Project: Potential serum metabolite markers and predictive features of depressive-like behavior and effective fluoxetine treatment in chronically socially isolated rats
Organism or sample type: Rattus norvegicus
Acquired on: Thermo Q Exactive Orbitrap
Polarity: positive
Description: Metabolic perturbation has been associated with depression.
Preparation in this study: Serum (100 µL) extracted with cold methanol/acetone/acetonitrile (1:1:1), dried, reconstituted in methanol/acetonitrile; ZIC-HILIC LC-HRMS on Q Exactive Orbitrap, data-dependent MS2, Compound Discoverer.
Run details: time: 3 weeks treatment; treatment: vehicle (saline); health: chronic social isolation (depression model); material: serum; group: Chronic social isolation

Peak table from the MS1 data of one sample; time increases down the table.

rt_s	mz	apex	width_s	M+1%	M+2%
464	138.055	8.1e5	13	-	-
464	144.065	6.7e5	13	-	-
464	116.070	5.4e5	125	-	-
464	256.117	3.3e5	13	-	-
464	141.113	2.1e5	53	-	-
464	168.065	2.0e5	20	-	-
464	156.102	1.6e5	17	-	-
464	259.930	1.6e5	17	-	-
464	124.039	1.3e5	73	-	-
464	94.065	1.2e5	23	-	-
464	216.905	8.6e4	13	-	-
464	132.055	7.3e4	175	-	-
464	96.044	6.9e4	40	-	-
464	101.072	6.1e4	46	-	-
464	112.075	5.9e4	49	-	-
464	76.039	5.3e4	139	-	-
464	200.237	4.0e4	36	-	-
467	494.359	8.9e5	10	-	-
467	73.076	3.9e5	13	-	-
467	141.102	2.2e5	17	-	-
467	158.117	1.8e5	23	-	-
470	304.211	1.3e6	10	-	-
470	231.170	1.3e6	10	-	-
470	130.086	1.1e6	13	-	-
470	188.128	9.9e5	13	-	-
470	371.326	9.9e5	10	-	-
470	367.149	7.1e5	13	-	-
470	102.128	4.5e5	60	-	-
470	283.110	3.5e5	13	-	-
470	111.020	1.5e5	46	-	-
470	83.081	1.4e5	27	-	-
470	562.342	1.2e5	26	-	-
470	180.102	1.2e5	60	-	-
470	111.055	8.2e4	59	-	-
474	144.102	1.4e6	17	-	-
474	341.304	1.2e6	17	-	-
474	159.065	9.7e5	10	-	-
474	143.118	4.0e5	13	-	-
474	112.087	3.9e5	10	-	-
474	154.990	3.6e5	56	-	-
